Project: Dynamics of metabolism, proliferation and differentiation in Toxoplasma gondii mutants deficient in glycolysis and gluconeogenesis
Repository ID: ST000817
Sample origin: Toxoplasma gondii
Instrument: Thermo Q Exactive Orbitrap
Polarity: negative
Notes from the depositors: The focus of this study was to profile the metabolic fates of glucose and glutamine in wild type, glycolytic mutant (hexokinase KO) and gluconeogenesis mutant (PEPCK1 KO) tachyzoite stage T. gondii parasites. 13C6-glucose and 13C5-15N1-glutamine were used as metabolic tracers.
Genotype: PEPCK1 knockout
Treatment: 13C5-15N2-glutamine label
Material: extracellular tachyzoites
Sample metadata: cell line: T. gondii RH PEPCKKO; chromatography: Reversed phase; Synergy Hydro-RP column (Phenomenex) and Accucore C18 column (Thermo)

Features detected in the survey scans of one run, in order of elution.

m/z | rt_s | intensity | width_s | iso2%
306.012 | 69 | 1.2e5 | 5 | -
456.185 | 69 | 1.2e5 | 3 | -
161.849 | 69 | 1.1e5 | 2 | -
150.946 | 69 | 1.0e5 | 2 | -
384.984 | 69 | 9.9e4 | 5 | -
282.823 | 69 | 9.8e4 | 1 | -
324.997 | 69 | 9.5e4 | 2 | -
215.868 | 69 | 1.5e5 | 4 | -
352.783 | 69 | 1.2e5 | 3 | -
327.026 | 69 | 1.9e5 | 3 | -
159.859 | 69 | 1.3e5 | 2 | -
433.871 | 69 | 9.7e4 | 2 | -
317.953 | 69 | 2.8e5 | 5 | -
229.971 | 69 | 2.1e5 | 3 | -
164.058 | 69 | 2.0e5 | 3 | -
295.983 | 69 | 1.8e5 | 3 | -
272.842 | 69 | 1.7e5 | 10 | -
307.924 | 69 | 1.3e5 | 3 | -
532.923 | 69 | 1.3e5 | 7 | -
389.038 | 69 | 1.1e5 | 2 | -
328.804 | 69 | 1.0e5 | 7 | -
196.982 | 69 | 8.7e4 | 3 | -
335.091 | 70 | 2.5e5 | 7 | -
236.865 | 70 | 2.0e5 | 6 | -
259.921 | 70 | 1.9e5 | 4 | -
261.918 | 70 | 1.9e5 | 3 | -
160.060 | 70 | 1.6e5 | 3 | -
352.139 | 70 | 1.5e5 | 3 | -
401.145 | 70 | 1.4e5 | 4 | -
395.013 | 70 | 1.3e5 | 4 | -
238.931 | 70 | 1.3e5 | 3 | -
556.229 | 70 | 1.2e5 | 2 | -
483.176 | 70 | 1.1e5 | 2 | -
290.873 | 70 | 1.1e5 | 2 | -
198.807 | 70 | 9.4e4 | 4 | -
520.075 | 70 | 9.2e4 | 4 | -
166.013 | 70 | 8.5e4 | 2 | -
529.148 | 70 | 7.3e4 | 3 | -
298.884 | 70 | 3.3e5 | 3 | -
345.111 | 70 | 2.5e5 | 3 | -
329.116 | 70 | 2.0e5 | 3 | -
469.197 | 70 | 2.0e5 | 4 | -
378.119 | 70 | 1.3e5 | 3 | -
327.982 | 70 | 1.0e5 | 4 | -
337.054 | 70 | 8.8e4 | 3 | -
367.881 | 70 | 8.6e4 | 2 | -
172.012 | 70 | 1.2e5 | 3 | -
180.972 | 70 | 1.1e5 | 5 | -
510.047 | 70 | 1.0e5 | 4 | -
129.037 | 70 | 2.9e5 | 6 | -
325.018 | 70 | 2.6e5 | 4 | -
261.992 | 70 | 2.1e5 | 5 | -
238.025 | 70 | 1.9e5 | 4 | -
270.845 | 70 | 1.9e5 | 10 | -
115.019 | 70 | 1.5e5 | 3 | -
462.117 | 70 | 1.5e5 | 4 | -
375.912 | 70 | 1.4e5 | 3 | -
288.876 | 70 | 1.1e5 | 2 | -
329.023 | 70 | 1.1e5 | 3 | -
201.076 | 70 | 8.2e4 | 2 | -
186.044 | 71 | 3.5e5 | 4 | -
452.088 | 71 | 2.8e5 | 5 | -
140.010 | 71 | 2.3e5 | 10 | -
180.053 | 71 | 1.6e5 | 4 | -
272.018 | 71 | 1.6e5 | 5 | -
377.909 | 71 | 1.6e5 | 4 | -
247.083 | 71 | 1.6e5 | 3 | -
207.981 | 71 | 1.5e5 | 3 | -
253.998 | 71 | 1.5e5 | 8 | -
219.087 | 71 | 1.4e5 | 5 | -
309.098 | 71 | 1.2e5 | 2 | -
291.087 | 71 | 3.0e5 | 3 | -
191.003 | 71 | 2.3e5 | 4 | -
305.033 | 71 | 2.1e5 | 5 | -
319.950 | 71 | 2.0e5 | 4 | -
232.025 | 71 | 1.8e5 | 5 | -
317.052 | 71 | 1.8e5 | 1 | -
313.064 | 71 | 1.8e5 | 5 | -
316.114 | 71 | 1.5e5 | 6 | -
505.158 | 71 | 1.4e5 | 5 | -
216.068 | 71 | 1.4e5 | 3 | -
435.868 | 71 | 1.4e5 | 2 | -
454.085 | 71 | 1.4e5 | 4 | -
474.964 | 71 | 1.4e5 | 8 | -
280.874 | 71 | 1.3e5 | 7 | -
311.966 | 71 | 1.3e5 | 2 | -
482.996 | 71 | 1.3e5 | 5 | -
331.095 | 71 | 1.2e5 | 2 | -
132.041 | 71 | 1.1e5 | 4 | -
382.977 | 71 | 9.6e4 | 2 | -
323.028 | 71 | 8.9e4 | 4 | -
250.144 | 71 | 8.2e4 | 3 | -
172.022 | 71 | 3.6e5 | 5 | -
254.007 | 71 | 3.3e5 | 5 | -
136.052 | 71 | 3.1e5 | 5 | -
234.868 | 71 | 2.9e5 | 10 | -
394.129 | 71 | 2.6e5 | 5 | -
346.125 | 71 | 2.3e5 | 6 | -
270.024 | 71 | 2.3e5 | 4 | -
269.072 | 71 | 1.6e5 | 2 | -
